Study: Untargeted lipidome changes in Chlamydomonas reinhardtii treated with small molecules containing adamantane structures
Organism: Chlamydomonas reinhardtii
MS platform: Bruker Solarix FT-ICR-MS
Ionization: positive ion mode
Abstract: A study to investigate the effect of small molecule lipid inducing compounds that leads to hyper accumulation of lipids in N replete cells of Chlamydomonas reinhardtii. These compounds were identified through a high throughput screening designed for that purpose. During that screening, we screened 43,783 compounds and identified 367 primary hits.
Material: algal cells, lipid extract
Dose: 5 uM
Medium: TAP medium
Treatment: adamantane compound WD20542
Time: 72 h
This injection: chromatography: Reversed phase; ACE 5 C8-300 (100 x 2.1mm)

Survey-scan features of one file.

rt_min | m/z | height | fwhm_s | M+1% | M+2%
27.75 | 1445.099 | 2.5e6 | 16 | 95 | 51
27.75 | 959.697 | 2.0e6 | 15 | 57 | -
27.76 | 787.635 | 7.7e6 | 3 | - | -
27.76 | 260.900 | 4.0e6 | 9 | - | -
27.76 | 1552.278 | 3.5e6 | 14 | - | -
27.76 | 1639.123 | 3.1e6 | 5 | 81 | -
27.76 | 425.386 | 2.7e6 | 9 | 60 | -
27.76 | 810.664 | 2.2e6 | 13 | - | -
27.76 | 824.566 | 2.0e6 | 15 | 59 | -
27.77 | 260.904 | 8.7e6 | 3 | - | -
27.77 | 195.678 | 6.5e6 | 7 | - | -
27.77 | 825.621 | 2.7e6 | 18 | - | -
27.78 | 195.674 | 7.8e6 | 3 | - | -
27.78 | 391.878 | 3.7e6 | 11 | - | -
27.79 | 788.640 | 2.9e6 | 16 | - | -
27.79 | 711.546 | 2.0e6 | 5 | - | -
27.80 | 825.753 | 6.7e6 | 18 | - | -
27.80 | 1639.869 | 2.4e6 | 16 | 53 | -
27.80 | 810.734 | 2.4e6 | 20 | - | -
27.81 | 1644.477 | 2.7e6 | 13 | 93 | -
27.81 | 774.583 | 2.4e6 | 9 | - | -
27.81 | 1666.403 | 1.9e6 | 24 | 84 | -
27.82 | 1640.395 | 8.4e6 | 19 | 72 | 39
27.82 | 823.701 | 5.9e6 | 11 | - | -
27.82 | 825.725 | 4.9e6 | 7 | 32 | -
27.82 | 1648.014 | 2.1e6 | 14 | - | -
27.84 | 260.915 | 6.9e6 | 5 | - | -
27.84 | 1923.786 | 3.0e6 | 9 | - | -
27.84 | 826.608 | 2.1e6 | 23 | 63 | -
27.85 | 761.571 | 4.5e6 | 3 | - | -
27.85 | 942.781 | 3.1e6 | 7 | 70 | -
27.85 | 1144.847 | 2.3e6 | 5 | 91 | -
27.86 | 1613.367 | 6.2e6 | 22 | 104 | 81
27.86 | 874.554 | 6.1e6 | 28 | 60 | -
27.86 | 1644.893 | 4.6e6 | 8 | 68 | -
27.86 | 1641.285 | 2.8e6 | 9 | - | -
27.86 | 819.632 | 2.4e6 | 14 | - | -
27.87 | 1145.905 | 2.9e6 | 16 | - | -
27.87 | 368.326 | 2.4e6 | 11 | 47 | -
27.87 | 763.544 | 2.1e6 | 14 | - | -
27.87 | 368.301 | 2.1e6 | 10 | 51 | -
27.88 | 942.723 | 4.9e6 | 14 | 59 | -
27.88 | 709.627 | 4.6e6 | 21 | 42 | -
27.88 | 763.585 | 4.0e6 | 6 | - | -
27.88 | 822.664 | 2.8e6 | 15 | - | -
27.88 | 1944.639 | 2.8e6 | 23 | - | -
27.88 | 1002.618 | 2.4e6 | 23 | 68 | -
27.89 | 437.369 | 6.9e6 | 13 | 53 | -
27.89 | 794.639 | 4.5e6 | 13 | - | -
27.89 | 800.618 | 4.5e6 | 13 | 50 | -
27.89 | 822.702 | 4.5e6 | 13 | - | -
27.89 | 424.362 | 3.0e6 | 11 | 60 | -
27.89 | 1456.855 | 2.0e6 | 54 | - | -
27.89 | 291.592 | 1.9e6 | 13 | 47 | -
27.90 | 822.732 | 6.9e6 | 12 | - | -
27.90 | 424.347 | 6.9e6 | 14 | 60 | -
27.90 | 1936.236 | 5.6e6 | 25 | - | -
27.90 | 437.386 | 4.6e6 | 13 | 55 | -
27.90 | 1624.977 | 4.0e6 | 19 | 107 | -
27.90 | 1144.902 | 3.5e6 | 17 | - | -
27.90 | 796.717 | 3.1e6 | 10 | 59 | -
27.90 | 916.644 | 2.9e6 | 13 | 64 | -
27.90 | 1654.984 | 2.4e6 | 11 | 127 | -
27.90 | 826.632 | 2.3e6 | 44 | - | -
27.90 | 1625.860 | 2.0e6 | 11 | - | -
27.90 | 291.578 | 1.9e6 | 14 | 54 | -
27.91 | 1626.991 | 7.6e6 | 19 | - | -
27.91 | 1002.726 | 5.3e6 | 37 | - | -
27.91 | 1932.066 | 5.1e6 | 23 | - | -
27.91 | 916.715 | 5.0e6 | 13 | 67 | -
27.91 | 942.648 | 3.5e6 | 15 | 67 | -
27.91 | 424.372 | 3.0e6 | 7 | - | -
27.91 | 890.788 | 2.9e6 | 15 | 68 | -
27.92 | 916.804 | 7.6e6 | 13 | 67 | -
27.92 | 915.785 | 2.4e6 | 15 | - | -
27.94 | 775.604 | 2.9e6 | 16 | - | -
27.95 | 1627.996 | 6.5e6 | 17 | 53 | -
27.95 | 1002.635 | 2.4e6 | 8 | 66 | -
27.95 | 450.859 | 2.3e6 | 19 | - | -
27.95 | 890.705 | 2.0e6 | 13 | 75 | -
27.96 | 821.647 | 2.9e6 | 11 | - | -
27.96 | 1624.860 | 1.9e6 | 17 | - | -
27.97 | 1002.683 | 4.5e6 | 11 | 54 | -
27.97 | 901.622 | 4.3e6 | 17 | - | -
27.97 | 761.577 | 4.3e6 | 6 | - | -
27.97 | 1003.729 | 3.8e6 | 33 | - | -
27.97 | 1627.879 | 3.2e6 | 18 | 56 | -
27.97 | 968.832 | 2.0e6 | 18 | 72 | -
27.98 | 1002.533 | 2.2e6 | 33 | - | -
27.99 | 774.603 | 4.9e6 | 20 | - | -
27.99 | 760.527 | 4.0e6 | 17 | 59 | -
27.99 | 450.357 | 3.4e6 | 19 | - | -
28.00 | 900.619 | 6.8e6 | 19 | - | -
28.00 | 1626.872 | 3.4e6 | 19 | - | -
28.01 | 900.735 | 7.7e6 | 7 | - | -
28.01 | 1923.744 | 3.0e6 | 5 | - | -
28.01 | 645.870 | 2.2e6 | 3 | - | -
28.01 | 1457.859 | 1.9e6 | 51 | - | -
28.01 | 758.556 | 1.9e6 | 8 | - | -
28.02 | 1927.881 | 4.2e6 | 5 | - | -
28.02 | 1944.607 | 2.9e6 | 5 | - | -
28.02 | 1004.802 | 2.7e6 | 9 | - | -
28.02 | 824.707 | 2.7e6 | 11 | - | -
28.04 | 749.536 | 2.1e6 | 33 | - | -
28.05 | 1146.915 | 4.5e6 | 22 | - | -
28.05 | 783.682 | 4.3e6 | 7 | - | -
28.05 | 748.484 | 3.3e6 | 22 | - | -
28.05 | 774.540 | 3.2e6 | 27 | - | -
28.05 | 820.617 | 2.2e6 | 16 | - | -
28.06 | 1936.253 | 5.9e6 | 33 | - | -
28.06 | 737.423 | 2.9e6 | 6 | - | -
28.06 | 872.513 | 2.3e6 | 15 | - | -
28.06 | 712.546 | 2.2e6 | 11 | - | -
28.06 | 774.489 | 2.1e6 | 24 | - | -
28.07 | 748.592 | 5.6e6 | 22 | 51 | -
28.07 | 800.496 | 2.0e6 | 28 | 55 | -
28.08 | 368.323 | 2.5e6 | 7 | - | -
28.08 | 862.760 | 2.3e6 | 13 | 60 | -
28.09 | 1147.918 | 3.6e6 | 19 | - | -
28.09 | 1458.867 | 2.1e6 | 55 | - | -
28.10 | 1120.900 | 2.7e6 | 19 | 77 | -
28.10 | 978.732 | 1.9e6 | 7 | - | -
28.11 | 800.599 | 4.5e6 | 21 | 63 | -
28.12 | 748.569 | 6.2e6 | 22 | 57 | -
28.12 | 794.643 | 4.9e6 | 4 | - | -
28.12 | 945.783 | 2.0e6 | 7 | - | -
28.13 | 903.706 | 3.4e6 | 21 | - | -
28.13 | 810.714 | 2.8e6 | 9 | 65 | -
28.15 | 774.580 | 4.5e6 | 17 | 75 | -
28.15 | 1004.774 | 4.1e6 | 6 | 68 | -
28.15 | 761.573 | 2.5e6 | 9 | - | -
28.15 | 1007.792 | 2.2e6 | 4 | - | -
28.15 | 1002.616 | 2.0e6 | 20 | - | -
28.16 | 945.834 | 3.5e6 | 11 | 49 | -
28.16 | 1004.653 | 3.5e6 | 13 | 77 | -
28.16 | 1033.813 | 2.7e6 | 3 | - | -
28.16 | 978.647 | 2.2e6 | 13 | - | -
28.17 | 978.831 | 6.0e6 | 11 | 70 | 28
28.17 | 748.533 | 3.8e6 | 30 | - | -
28.17 | 944.783 | 3.4e6 | 6 | - | -
28.17 | 439.362 | 2.1e6 | 12 | - | -
28.17 | 944.661 | 1.9e6 | 25 | 78 | -
28.18 | 918.817 | 5.5e6 | 23 | 71 | 25
28.18 | 1004.737 | 4.2e6 | 9 | 93 | -
28.18 | 820.647 | 4.2e6 | 11 | - | -
28.18 | 438.394 | 3.5e6 | 7 | 66 | -
28.19 | 902.785 | 7.5e6 | 27 | 69 | -
28.19 | 438.377 | 6.6e6 | 13 | 59 | -
28.19 | 902.701 | 5.6e6 | 29 | - | -
28.19 | 944.830 | 5.3e6 | 21 | - | -
28.19 | 918.730 | 3.8e6 | 14 | 63 | 31
28.19 | 978.727 | 3.2e6 | 11 | 73 | 25
28.19 | 902.632 | 3.1e6 | 25 | 61 | -
28.19 | 944.738 | 3.1e6 | 14 | 64 | -
28.19 | 1709.447 | 2.4e6 | 10 | 115 | 82
28.19 | 1595.288 | 1.9e6 | 15 | - | -
28.19 | 292.250 | 1.9e6 | 13 | 61 | -
28.20 | 1940.445 | 4.7e6 | 35 | - | -
28.20 | 1944.640 | 2.8e6 | 13 | - | -
28.20 | 918.658 | 2.2e6 | 20 | - | -
28.20 | 368.818 | 2.1e6 | 11 | - | -
28.20 | 892.801 | 2.1e6 | 21 | 71 | -
28.20 | 956.620 | 2.0e6 | 14 | - | -
28.20 | 904.590 | 1.9e6 | 34 | - | -
28.21 | 1656.995 | 6.2e6 | 16 | 109 | 63
28.21 | 425.385 | 3.3e6 | 15 | 56 | -
28.21 | 1569.272 | 2.3e6 | 15 | 112 | -
28.22 | 876.568 | 7.5e6 | 14 | 66 | -
28.22 | 824.729 | 7.4e6 | 17 | - | -
28.22 | 425.370 | 6.0e6 | 13 | 54 | -
28.22 | 245.532 | 5.4e6 | 5 | 25 | -
28.22 | 184.146 | 3.9e6 | 11 | - | -
28.22 | 1596.287 | 2.2e6 | 17 | - | -
28.23 | 850.564 | 7.2e6 | 13 | 61 | 21
28.23 | 736.410 | 6.2e6 | 7 | - | -
28.23 | 931.610 | 2.5e6 | 19 | 34 | -
28.25 | 824.677 | 5.6e6 | 14 | 59 | 22
28.25 | 800.552 | 2.4e6 | 53 | - | -
28.25 | 904.780 | 2.3e6 | 7 | - | -
28.26 | 825.730 | 4.4e6 | 10 | 31 | -
28.26 | 1927.927 | 4.2e6 | 32 | - | -
28.28 | 902.760 | 6.3e6 | 7 | - | -
28.28 | 245.550 | 5.0e6 | 6 | - | -
28.28 | 381.327 | 2.0e6 | 21 | - | -
28.28 | 956.591 | 2.0e6 | 5 | - | -
28.29 | 245.541 | 8.5e6 | 6 | - | -
28.29 | 355.293 | 2.6e6 | 26 | 51 | -
28.31 | 736.771 | 2.9e6 | 3 | - | -
28.32 | 1148.929 | 4.8e6 | 29 | 77 | -
28.32 | 254.195 | 3.2e6 | 82 | 45 | -
28.33 | 736.387 | 6.5e6 | 3 | - | -
28.33 | 768.604 | 3.5e6 | 31 | - | -
28.33 | 737.701 | 2.9e6 | 10 | - | -
28.33 | 796.648 | 2.2e6 | 17 | - | -
28.33 | 1609.986 | 2.0e6 | 12 | - | -
28.35 | 236.853 | 2.0e6 | 25 | - | -
28.36 | 930.607 | 4.6e6 | 25 | - | -
28.36 | 1122.918 | 3.7e6 | 22 | 82 | -
28.36 | 254.207 | 2.7e6 | 14 | - | -
28.36 | 737.766 | 2.1e6 | 6 | 44 | -
